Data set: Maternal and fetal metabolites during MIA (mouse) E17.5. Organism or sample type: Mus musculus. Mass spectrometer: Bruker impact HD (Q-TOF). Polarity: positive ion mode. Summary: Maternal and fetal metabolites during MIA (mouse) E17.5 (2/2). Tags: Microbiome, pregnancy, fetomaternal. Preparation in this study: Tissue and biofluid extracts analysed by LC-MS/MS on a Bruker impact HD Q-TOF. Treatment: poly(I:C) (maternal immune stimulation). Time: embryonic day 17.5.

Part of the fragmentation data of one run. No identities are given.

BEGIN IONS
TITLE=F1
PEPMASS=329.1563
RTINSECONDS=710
329.157 100
263.892 19
145.877 10
281.890 10
265.888 10
284.811 9
169.104 9
286.878 9
90.973 8
185.131 8
304.684 8
189.095 8
270.882 8
235.906 7
115.965 7
284.773 6
304.916 6
327.257 6
END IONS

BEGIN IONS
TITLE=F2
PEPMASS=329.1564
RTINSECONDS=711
329.156 100
162.906 42
235.902 30
118.965 19
116.972 17
263.887 16
259.866 14
232.856 13
279.908 12
296.181 12
117.959 11
283.124 10
208.894 10
214.915 10
304.920 10
135.001 9
184.980 9
234.905 9
END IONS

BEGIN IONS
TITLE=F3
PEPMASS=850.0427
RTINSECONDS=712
808.000 100
850.044 26
808.990 11
805.517 9
760.533 7
563.968 7
184.077 7
675.975 6
847.603 5
426.696 5
516.687 5
733.315 5
814.588 4
543.950 4
846.365 4
815.132 4
744.911 4
275.159 4
END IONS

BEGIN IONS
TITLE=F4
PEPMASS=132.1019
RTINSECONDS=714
132.100 100
120.025 68
106.015 52
86.095 44
111.019 38
120.960 37
89.003 24
100.017 22
112.017 20
121.966 20
87.102 19
109.019 16
90.901 13
END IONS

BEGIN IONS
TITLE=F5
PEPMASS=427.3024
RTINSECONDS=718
427.302 100
425.460 25
424.451 12
415.017 7
242.251 7
240.940 6
198.855 6
425.222 6
425.289 6
191.004 6
284.820 6
256.885 5
381.964 5
425.324 5
379.742 5
198.922 5
220.845 5
312.812 5
END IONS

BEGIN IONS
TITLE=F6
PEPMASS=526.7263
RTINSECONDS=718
190.903 100
524.321 83
524.833 37
506.523 32
208.915 31
191.898 17
507.525 17
198.920 15
355.231 15
359.815 15
242.274 13
188.909 13
217.071 13
308.809 13
299.153 12
328.808 12
312.945 11
307.313 10
END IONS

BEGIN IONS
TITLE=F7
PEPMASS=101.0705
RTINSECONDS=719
101.070 100
98.006 18
END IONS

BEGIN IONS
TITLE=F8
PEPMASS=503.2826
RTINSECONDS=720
503.279 100
501.341 11
80.947 11
184.892 11
501.317 9
242.843 8
483.007 8
165.931 7
398.665 7
376.862 7
305.250 6
191.908 6
264.058 6
341.197 6
487.011 6
276.806 6
430.739 6
242.289 5
END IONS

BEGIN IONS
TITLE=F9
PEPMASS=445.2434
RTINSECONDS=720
445.240 100
399.228 14
80.948 10
400.242 9
443.317 9
443.278 8
182.968 7
219.025 7
274.758 7
381.815 7
247.033 6
277.010 6
326.942 6
184.875 6
275.160 6
372.738 6
337.990 6
400.735 5
END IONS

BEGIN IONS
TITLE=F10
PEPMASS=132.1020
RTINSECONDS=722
111.021 100
132.104 81
109.023 62
86.095 52
121.965 46
97.009 36
99.022 36
121.023 36
100.011 32
115.019 28
106.011 27
110.022 27
112.018 26
99.005 24
119.970 19
END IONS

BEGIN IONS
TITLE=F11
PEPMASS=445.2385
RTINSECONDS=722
445.238 100
443.333 16
443.294 15
341.188 12
399.229 10
89.062 8
107.962 7
328.049 7
287.014 7
331.853 7
397.214 7
343.102 6
404.961 6
443.212 6
357.082 6
296.091 6
336.060 6
313.135 5
END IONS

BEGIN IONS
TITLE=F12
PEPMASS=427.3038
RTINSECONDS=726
427.303 100
424.447 29
425.462 23
80.948 14
135.004 8
175.035 7
425.347 7
180.872 6
109.100 6
140.063 6
162.903 6
215.225 6
402.970 6
326.882 6
184.886 6
365.005 6
203.044 5
226.215 5
END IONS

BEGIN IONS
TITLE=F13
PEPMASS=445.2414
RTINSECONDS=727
445.242 100
443.333 17
80.948 16
399.232 15
443.293 15
400.237 11
184.892 10
115.908 9
107.965 9
208.949 9
278.816 7
353.198 7
240.045 6
309.112 6
96.921 6
400.732 5
270.972 5
353.236 5
END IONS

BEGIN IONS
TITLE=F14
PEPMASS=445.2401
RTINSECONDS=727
445.239 100
443.340 22
399.236 13
443.294 12
107.968 8
184.887 8
400.244 8
344.802 7
90.980 6
442.320 5
155.036 4
156.946 4
277.225 4
432.160 4
308.782 4
402.737 4
135.002 4
233.074 4
END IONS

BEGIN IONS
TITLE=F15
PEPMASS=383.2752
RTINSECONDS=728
383.275 100
216.877 12
256.965 12
117.074 11
381.115 11
338.337 9
80.941 8
177.066 8
218.841 7
342.813 7
348.184 7
381.200 7
381.286 7
312.841 6
334.895 6
END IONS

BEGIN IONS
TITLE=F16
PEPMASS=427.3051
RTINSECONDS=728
427.303 100
424.452 24
425.476 17
425.450 14
90.976 14
425.291 8
80.947 8
363.655 7
184.895 6
196.862 6
298.856 6
302.797 6
180.871 5
256.816 5
388.776 5
170.022 5
248.008 5
258.914 5
END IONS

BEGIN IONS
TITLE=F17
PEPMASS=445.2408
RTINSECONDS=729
445.240 100
443.318 13
90.976 7
338.366 7
399.231 6
291.793 6
89.060 5
149.021 5
380.826 5
107.965 4
186.032 4
269.122 4
422.994 4
238.088 4
285.992 4
275.033 4
367.064 4
80.926 4
END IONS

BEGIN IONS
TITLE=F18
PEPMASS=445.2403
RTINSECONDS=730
445.240 100
443.335 29
443.291 14
399.246 12
80.949 11
443.383 8
205.110 8
380.834 7
274.848 7
140.960 6
342.767 6
237.067 6
184.889 6
341.192 6
375.680 6
136.981 5
174.007 5
286.831 5
END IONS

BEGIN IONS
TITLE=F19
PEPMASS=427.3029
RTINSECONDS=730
427.303 100
424.451 77
425.455 64
200.201 10
196.864 10
425.290 9
82.945 7
281.189 7
354.779 7
256.805 7
363.815 6
140.060 6
422.661 6
422.811 5
87.068 5
135.003 5
191.904 5
310.833 5
END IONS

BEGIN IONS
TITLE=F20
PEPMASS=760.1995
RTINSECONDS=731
355.072 100
756.492 85
299.059 82
225.045 79
756.996 75
760.206 57
223.063 56
359.028 52
371.102 45
757.508 41
429.084 39
285.010 37
356.065 36
207.032 33
757.991 28
226.054 26
357.061 23
297.084 21
END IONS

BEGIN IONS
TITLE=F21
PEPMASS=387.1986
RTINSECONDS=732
387.202 100
385.259 51
385.289 41
341.188 11
152.979 9
303.812 9
338.340 9
355.989 9
218.060 7
312.770 7
80.943 7
150.843 7
172.883 7
282.787 7
216.917 6
184.885 6
242.861 6
208.889 5
END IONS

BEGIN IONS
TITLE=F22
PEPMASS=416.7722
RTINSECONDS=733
80.947 100
248.865 26
415.229 19
190.901 18
347.225 17
90.972 12
137.012 12
277.175 12
208.910 12
250.913 11
190.881 11
190.971 10
386.029 10
284.812 10
284.884 10
238.875 9
250.847 9
184.886 8
END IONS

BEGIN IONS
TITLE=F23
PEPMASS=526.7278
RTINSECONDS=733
190.903 100
524.320 40
200.006 19
188.904 18
524.837 17
282.283 17
523.508 15
216.924 13
501.820 12
184.890 11
460.103 11
507.103 11
292.827 11
203.055 11
95.065 10
298.975 10
523.564 10
499.887 9
END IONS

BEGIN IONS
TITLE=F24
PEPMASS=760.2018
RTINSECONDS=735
371.100 100
355.069 74
299.062 44
760.199 40
223.061 36
445.117 33
372.102 30
756.993 30
285.014 21
756.495 20
446.118 19
225.043 18
757.502 17
429.088 17
373.092 16
300.065 15
357.068 15
359.029 14
END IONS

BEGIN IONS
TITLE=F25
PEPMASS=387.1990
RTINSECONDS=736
387.199 100
385.252 38
165.135 9
302.960 9
80.949 8
369.965 7
220.865 7
229.085 6
341.200 6
150.971 6
190.901 6
229.047 6
260.940 6
187.976 5
83.019 5
117.962 5
149.024 5
249.067 5
END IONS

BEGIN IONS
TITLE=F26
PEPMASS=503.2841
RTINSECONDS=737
503.281 100
457.273 13
501.320 11
107.966 10
165.926 7
501.389 7
459.293 7
217.092 7
335.149 6
142.901 5
242.841 5
461.101 5
322.091 5
480.878 5
226.950 5
501.026 5
222.880 5
146.913 4
END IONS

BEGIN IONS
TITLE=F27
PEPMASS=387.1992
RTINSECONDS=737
387.204 100
385.261 39
341.192 11
342.777 6
339.354 5
340.998 5
372.398 5
362.101 5
184.895 5
216.913 4
236.992 4
283.144 4
191.893 4
319.047 4
340.775 4
385.157 4
299.053 4
385.182 4
END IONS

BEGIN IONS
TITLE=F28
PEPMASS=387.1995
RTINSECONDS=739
387.201 100
385.251 39
385.292 11
355.284 9
341.189 8
218.868 6
310.960 6
385.185 5
217.049 5
80.947 5
216.913 5
220.841 5
184.888 4
339.342 4
219.031 4
284.819 4
347.019 4
384.834 4
END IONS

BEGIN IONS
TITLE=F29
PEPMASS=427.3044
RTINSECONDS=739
427.302 100
424.460 22
425.458 19
132.988 11
256.253 7
256.821 7
380.967 7
425.325 6
138.908 6
383.793 6
425.244 6
118.090 5
155.065 5
228.235 5
243.171 5
258.894 5
90.975 5
208.914 5
END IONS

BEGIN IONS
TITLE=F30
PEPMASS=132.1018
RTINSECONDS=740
132.103 100
86.094 75
109.019 68
115.967 68
120.022 68
111.020 58
112.016 54
121.027 40
130.028 30
114.076 29
127.957 29
107.011 28
121.961 23
110.012 22
116.969 18
END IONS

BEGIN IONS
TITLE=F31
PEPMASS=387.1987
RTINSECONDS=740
387.199 100
385.260 52
80.946 24
341.195 14
339.352 13
301.855 8
340.791 7
345.363 7
171.083 7
338.922 6
355.782 6
182.884 6
260.937 6
82.943 6
383.989 6
318.827 5
342.182 5
135.972 5
END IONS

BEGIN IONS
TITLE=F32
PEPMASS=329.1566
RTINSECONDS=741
329.155 100
268.278 15
236.913 12
180.914 12
210.082 12
281.900 12
295.678 10
80.950 10
258.880 10
244.918 9
263.888 9
255.913 9
186.884 8
190.964 8
259.126 8
253.906 8
264.889 8
260.852 7
END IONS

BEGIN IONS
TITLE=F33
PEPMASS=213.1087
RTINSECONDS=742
213.109 100
130.090 15
153.092 15
145.043 13
151.938 12
175.029 11
170.190 9
175.109 8
142.121 7
150.019 5
END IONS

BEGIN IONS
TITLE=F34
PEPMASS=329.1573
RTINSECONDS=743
329.153 100
235.894 27
230.888 20
90.976 19
283.151 12
268.920 12
228.890 11
279.876 11
262.893 11
98.979 11
265.884 10
127.050 10
261.911 10
281.906 10
246.952 10
327.242 9
135.007 9
234.866 9
END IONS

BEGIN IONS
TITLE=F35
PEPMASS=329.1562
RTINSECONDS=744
329.159 100
286.913 16
162.888 15
235.894 15
283.160 14
327.212 14
286.316 12
305.924 12
303.193 12
285.905 11
306.834 11
130.955 10
254.900 10
255.897 10
253.909 10
265.891 10
244.109 9
284.818 9
END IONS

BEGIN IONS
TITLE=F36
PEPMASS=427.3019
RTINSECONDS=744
427.304 100
425.457 9
80.952 6
425.328 6
425.368 6
207.070 6
90.976 6
190.900 5
233.059 5
391.138 5
284.209 4
298.967 4
305.058 4
120.985 4
137.968 4
254.848 4
184.889 4
203.047 4
END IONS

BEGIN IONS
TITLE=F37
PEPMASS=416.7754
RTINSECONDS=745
80.947 100
82.943 48
190.904 28
414.326 19
415.072 13
357.240 11
96.930 11
149.023 11
348.972 10
90.976 10
260.945 10
328.818 9
414.955 9
415.275 9
193.003 8
193.057 8
248.972 8
415.238 8
END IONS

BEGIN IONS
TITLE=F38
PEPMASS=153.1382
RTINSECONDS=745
153.138 100
110.073 9
END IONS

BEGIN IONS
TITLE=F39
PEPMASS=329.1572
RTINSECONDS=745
329.153 100
90.978 27
263.894 25
323.797 17
290.825 14
162.903 13
273.013 13
305.975 13
135.006 11
327.177 11
158.962 8
280.895 8
281.899 8
204.985 7
283.895 7
226.777 7
269.899 7
283.158 5
END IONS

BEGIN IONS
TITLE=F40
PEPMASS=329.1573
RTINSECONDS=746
329.158 100
263.897 18
158.966 17
245.880 14
90.976 9
305.665 9
180.866 9
280.903 9
305.972 8
83.023 8
165.086 8
286.965 7
287.910 7
82.942 6
222.857 6
203.009 6
300.837 6
190.887 6
END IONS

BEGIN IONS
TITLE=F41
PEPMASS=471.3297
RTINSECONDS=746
471.331 100
468.476 19
272.294 13
244.263 12
469.482 11
80.950 7
254.283 6
270.887 6
282.818 6
247.055 5
285.058 5
208.913 5
235.825 5
468.292 5
135.002 4
251.168 4
306.895 4
353.223 4
END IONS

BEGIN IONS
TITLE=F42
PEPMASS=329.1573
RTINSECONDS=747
329.160 100
80.948 11
284.151 10
158.969 10
167.100 9
135.004 9
194.863 8
263.888 8
144.033 7
307.959 7
190.972 7
283.154 7
233.900 7
290.826 6
222.942 6
310.299 6
326.959 6
327.353 5
END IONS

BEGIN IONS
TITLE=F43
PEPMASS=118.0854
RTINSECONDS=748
118.087 100
94.942 16
END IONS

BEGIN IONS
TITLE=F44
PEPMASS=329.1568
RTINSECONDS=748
329.155 100
134.999 8
251.912 8
286.908 8
285.943 8
284.816 8
158.960 7
258.883 7
149.062 7
265.879 6
194.852 6
233.892 6
234.898 6
281.898 6
211.878 6
324.132 6
263.896 5
208.910 5
END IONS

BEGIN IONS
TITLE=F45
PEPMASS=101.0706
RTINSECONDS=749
101.072 100
83.071 6
END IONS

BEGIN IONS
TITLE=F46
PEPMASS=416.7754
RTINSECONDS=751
80.948 100
415.228 17
82.945 17
248.856 11
414.211 11
415.147 10
132.030 9
139.035 9
189.075 9
346.836 9
396.992 8
331.034 8
173.021 8
359.209 8
414.309 7
244.837 7
335.143 7
350.998 7
END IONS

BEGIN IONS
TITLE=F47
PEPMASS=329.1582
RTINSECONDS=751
329.159 100
158.963 11
184.042 10
264.890 9
208.125 8
258.082 8
262.893 8
241.040 8
212.038 7
263.865 7
286.906 7
191.047 7
230.884 6
226.088 6
235.903 6
327.236 6
214.956 6
262.949 5
END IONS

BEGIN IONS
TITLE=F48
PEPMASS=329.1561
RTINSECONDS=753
329.155 100
283.151 29
262.894 28
263.894 26
117.962 25
282.913 18
184.894 14
190.904 13
90.980 12
93.954 12
246.883 12
142.085 12
163.004 12
281.897 11
158.952 11
313.146 11
80.946 10
285.182 10
END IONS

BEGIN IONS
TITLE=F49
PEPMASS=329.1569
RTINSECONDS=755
329.158 100
327.182 11
281.898 8
286.954 8
190.902 7
284.906 7
282.297 6
231.865 6
195.064 6
304.916 6
226.217 5
297.173 5
231.900 5
235.884 5
308.218 5
162.097 5
286.898 5
245.887 4
END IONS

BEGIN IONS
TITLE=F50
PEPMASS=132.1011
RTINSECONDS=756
132.104 100
106.015 37
86.096 33
88.005 30
89.003 23
115.963 19
121.034 16
111.003 15
107.011 14
97.010 12
121.967 11
END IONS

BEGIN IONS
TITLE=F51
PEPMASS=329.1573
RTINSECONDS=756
329.154 100
90.975 19
206.919 15
327.265 14
281.905 14
327.169 12
171.102 12
162.880 11
162.903 10
254.911 10
80.944 10
191.868 10
261.070 10
212.076 10
217.884 10
132.989 9
82.947 9
327.221 9
END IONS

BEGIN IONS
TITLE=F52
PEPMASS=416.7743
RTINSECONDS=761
80.948 100
415.234 48
190.910 19
201.857 17
414.980 16
249.999 14
414.302 14
201.056 12
215.156 11
242.842 11
312.185 11
414.355 11
217.104 10
248.865 10
189.015 10
356.888 10
171.140 10
184.890 10
END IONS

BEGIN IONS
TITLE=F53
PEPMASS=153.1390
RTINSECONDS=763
153.138 100
111.089 5
END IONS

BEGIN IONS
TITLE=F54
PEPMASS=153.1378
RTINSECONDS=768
153.138 100
124.084 6
END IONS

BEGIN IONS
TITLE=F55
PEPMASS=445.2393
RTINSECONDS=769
445.242 100
443.340 16
80.946 11
90.974 9
443.298 9
399.237 9
216.919 8
217.065 8
208.878 7
403.399 6
206.857 6
274.887 6
358.724 5
135.003 5
138.906 5
145.992 5
228.897 5
398.678 5
END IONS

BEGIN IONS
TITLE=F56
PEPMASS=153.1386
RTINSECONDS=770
153.136 100
112.070 7
124.086 6
124.068 4
END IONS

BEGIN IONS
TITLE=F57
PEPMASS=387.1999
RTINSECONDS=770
387.198 100
385.255 44
216.923 14
342.783 9
319.195 6
80.946 5
384.843 5
219.064 5
328.995 5
140.071 4
287.088 3
345.005 3
143.017 3
163.914 3
289.206 3
349.273 3
384.893 3
260.961 3
END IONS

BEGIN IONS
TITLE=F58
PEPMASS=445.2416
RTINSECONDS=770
445.239 100
443.268 11
80.949 11
276.877 9
443.324 7
443.367 7
208.892 6
276.946 6
341.191 5
404.988 5
277.020 5
280.895 5
399.237 5
188.042 5
310.956 4
400.078 4
135.003 4
138.975 4
END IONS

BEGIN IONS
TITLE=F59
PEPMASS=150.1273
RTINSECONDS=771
150.126 100
80.948 11
82.940 10
END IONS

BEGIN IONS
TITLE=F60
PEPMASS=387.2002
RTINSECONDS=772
387.198 100
385.259 30
218.920 16
216.923 7
80.948 7
341.192 6
342.774 4
341.219 3
191.029 3
339.258 3
344.857 3
206.868 3
385.315 2
82.946 2
316.926 2
361.994 2
218.852 2
318.970 2
END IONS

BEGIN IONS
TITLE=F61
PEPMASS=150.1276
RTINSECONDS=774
150.126 100
82.944 44
110.079 13
91.056 11
80.949 11
END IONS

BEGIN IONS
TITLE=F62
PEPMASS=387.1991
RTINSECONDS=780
387.200 100
385.250 38
341.183 18
245.083 12
385.286 11
82.944 8
216.930 7
122.983 6
339.341 6
342.760 6
313.221 6
252.166 6
328.103 6
341.091 6
206.892 5
131.071 5
222.840 5
384.695 5
END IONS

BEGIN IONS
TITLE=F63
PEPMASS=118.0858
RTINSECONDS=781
118.086 100
116.971 23
117.978 7
117.054 5
END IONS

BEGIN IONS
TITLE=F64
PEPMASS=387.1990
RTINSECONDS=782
387.196 100
385.257 33
218.919 18
80.947 15
341.199 11
320.962 7
254.987 6
135.000 6
322.965 6
274.928 5
283.138 5
342.199 5
367.979 5
149.066 5
342.767 5
161.028 4
370.700 4
142.897 4
END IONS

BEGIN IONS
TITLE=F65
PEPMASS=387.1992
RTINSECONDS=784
387.197 100
385.258 32
341.191 19
216.921 13
172.049 10
80.948 9
162.999 8
254.988 8
344.724 7
207.015 7
269.864 6
118.975 6
135.004 6
82.942 6
90.979 5
330.747 5
150.931 5
206.899 5
END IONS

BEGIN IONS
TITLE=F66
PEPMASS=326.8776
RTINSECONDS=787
158.963 100
90.976 84
283.152 59
261.895 46
279.904 37
325.271 37
176.976 35
290.257 33
288.945 29
311.038 28
263.885 26
205.122 25
309.257 25
233.901 25
234.897 25
285.912 25
255.101 24
325.003 22
END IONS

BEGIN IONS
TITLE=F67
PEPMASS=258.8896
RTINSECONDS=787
90.976 100
257.135 29
235.990 12
241.255 11
242.123 11
229.129 10
132.986 9
173.022 9
91.982 8
145.082 8
201.085 6
END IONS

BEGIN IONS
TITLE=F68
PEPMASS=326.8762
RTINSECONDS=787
90.976 100
261.896 54
240.875 42
284.910 31
325.272 26
185.140 20
235.877 20
190.975 19
116.970 19
158.948 19
217.857 19
132.987 17
286.888 16
158.967 15
191.066 15
235.905 15
233.884 14
263.894 14
END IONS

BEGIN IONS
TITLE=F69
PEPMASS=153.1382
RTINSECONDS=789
153.139 100
153.103 15
153.067 10
152.084 4
151.830 4
152.120 3
END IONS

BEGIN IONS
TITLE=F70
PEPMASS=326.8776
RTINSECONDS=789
158.964 100
80.947 51
279.907 46
90.976 45
302.908 36
228.898 26
233.906 26
325.196 25
325.271 25
213.014 24
325.161 21
139.110 20
283.155 20
186.214 19
307.185 18
190.967 17
286.849 17
286.985 17
END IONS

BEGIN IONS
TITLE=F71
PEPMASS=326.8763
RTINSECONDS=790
90.977 100
158.965 78
279.897 24
107.970 19
198.883 14
246.892 11
140.069 11
134.979 10
135.001 9
184.888 9
190.901 9
284.868 9
284.908 9
308.272 9
206.897 8
249.211 8
258.983 8
271.098 8
END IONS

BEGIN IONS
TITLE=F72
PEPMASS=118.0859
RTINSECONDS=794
118.086 100
85.038 7
END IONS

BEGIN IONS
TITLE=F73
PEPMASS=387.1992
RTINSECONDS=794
387.197 100
385.252 60
385.306 24
341.194 15
90.975 13
80.945 13
216.923 10
260.961 9
342.777 9
82.942 8
190.894 7
384.983 6
218.898 6
259.119 5
261.975 5
284.097 5
346.015 5
329.161 5
END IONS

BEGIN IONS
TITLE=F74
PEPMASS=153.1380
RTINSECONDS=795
153.139 100
97.059 5
END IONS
